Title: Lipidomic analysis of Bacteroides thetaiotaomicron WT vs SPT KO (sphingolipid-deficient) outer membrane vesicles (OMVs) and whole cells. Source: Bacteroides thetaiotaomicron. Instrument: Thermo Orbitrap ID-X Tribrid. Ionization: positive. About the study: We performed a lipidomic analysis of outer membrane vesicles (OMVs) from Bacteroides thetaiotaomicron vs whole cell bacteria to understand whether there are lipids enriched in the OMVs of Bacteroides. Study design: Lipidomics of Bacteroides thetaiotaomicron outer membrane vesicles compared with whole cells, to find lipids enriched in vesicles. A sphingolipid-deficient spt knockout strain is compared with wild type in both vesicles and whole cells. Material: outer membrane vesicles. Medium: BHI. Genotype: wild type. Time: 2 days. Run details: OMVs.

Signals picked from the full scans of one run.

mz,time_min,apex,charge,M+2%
452.686,8.21,5.2e4,-,-
838.413,8.22,2.2e5,1,21
694.456,8.22,2.0e5,2,-
705.447,8.22,2.0e5,2,-
846.412,8.22,1.8e5,1,-
712.442,8.22,1.4e5,2,-
806.397,8.22,1.3e5,1,-
607.577,8.22,1.2e5,-,-
787.416,8.22,1.2e5,1,-
370.696,8.22,8.7e4,2,-
914.399,8.22,7.9e4,1,-
739.441,8.22,7.1e4,2,-
1026.700,8.22,6.9e4,2,-
1365.922,8.22,6.0e4,-,-
773.937,8.22,5.6e4,-,-
1045.672,8.22,5.4e4,-,-
916.372,8.22,5.2e4,1,-
678.982,8.23,2.6e5,2,-
784.442,8.23,2.3e5,1,-
1349.957,8.23,2.0e5,1,30
723.433,8.23,1.9e5,2,-
1393.921,8.23,1.3e5,1,-
874.385,8.23,1.3e5,1,-
852.429,8.23,1.1e5,1,-
1356.958,8.23,1.0e5,1,-
942.372,8.23,9.7e4,-,-
1043.697,8.23,8.9e4,2,-
1015.207,8.23,8.2e4,2,-
734.958,8.23,8.0e4,2,-
1010.724,8.23,7.6e4,2,-
1040.690,8.23,7.4e4,2,-
1371.939,8.23,7.3e4,1,-
1420.926,8.23,6.9e4,-,-
1037.189,8.23,6.8e4,2,-
1082.676,8.23,6.5e4,2,-
849.386,8.23,6.1e4,-,-
804.923,8.23,5.9e4,-,-
754.419,8.23,5.5e4,-,-
738.415,8.23,5.4e4,-,-
772.951,8.23,5.2e4,-,-
1078.192,8.23,5.1e4,-,-
550.483,8.23,5.1e4,-,-
551.504,8.23,3.4e5,1,12
689.973,8.23,1.4e5,2,-
718.950,8.23,1.2e5,2,-
849.480,8.23,1.1e5,1,-
833.515,8.23,1.0e5,-,-
765.434,8.23,9.3e4,2,-
1378.939,8.23,9.0e4,1,-
1327.071,8.23,8.6e4,1,-
477.369,8.23,8.4e4,-,-
1021.715,8.23,8.1e4,2,-
1340.990,8.23,8.0e4,1,-
1032.706,8.23,6.9e4,2,-
722.545,8.23,6.9e4,-,-
1385.959,8.23,6.7e4,-,-
770.928,8.23,5.8e4,-,-
700.963,8.23,5.3e4,2,-
927.389,8.23,5.1e4,-,-
699.490,8.24,2.9e5,1,15
811.534,8.24,2.6e5,1,-
697.956,8.24,1.8e5,2,-
823.431,8.24,1.6e5,1,19
775.476,8.24,1.3e5,1,-
837.446,8.24,1.1e5,1,-
865.418,8.24,8.5e4,-,-
693.975,8.24,7.6e4,-,-
777.936,8.24,7.1e4,-,-
1332.026,8.24,6.2e4,1,-
891.418,8.24,6.1e4,1,-
696.481,8.24,5.8e4,-,-
1347.992,8.24,5.1e4,1,-
732.451,8.24,5.0e4,-,-
829.448,8.24,1.6e5,1,-
767.477,8.24,7.7e4,-,-
843.463,8.24,7.0e4,1,-
778.451,8.24,6.7e4,-,-
905.434,8.24,5.7e4,1,-
931.390,8.24,5.0e4,-,-
576.499,8.27,1.5e5,1,-
1093.898,8.28,6.3e4,1,-
668.619,8.28,1.3e5,1,-
626.216,8.28,8.6e4,1,-
551.408,8.29,3.2e5,1,10
271.227,8.29,2.8e5,1,-
513.451,8.29,1.5e5,1,-
285.242,8.29,5.6e4,-,-
520.436,8.30,1.3e5,1,-
625.515,8.30,3.1e5,1,10
649.513,8.30,9.8e4,1,-
714.507,8.30,5.1e4,-,-
580.494,8.33,6.2e4,-,-
475.415,8.34,9.8e4,1,-
513.371,8.34,6.3e4,1,-
492.441,8.35,1.8e5,1,-
859.606,8.37,1.3e5,-,-
569.382,8.37,4.9e4,-,-
535.520,8.38,6.3e4,1,-
456.883,8.40,5.1e4,-,-
674.428,8.40,9.6e4,1,-
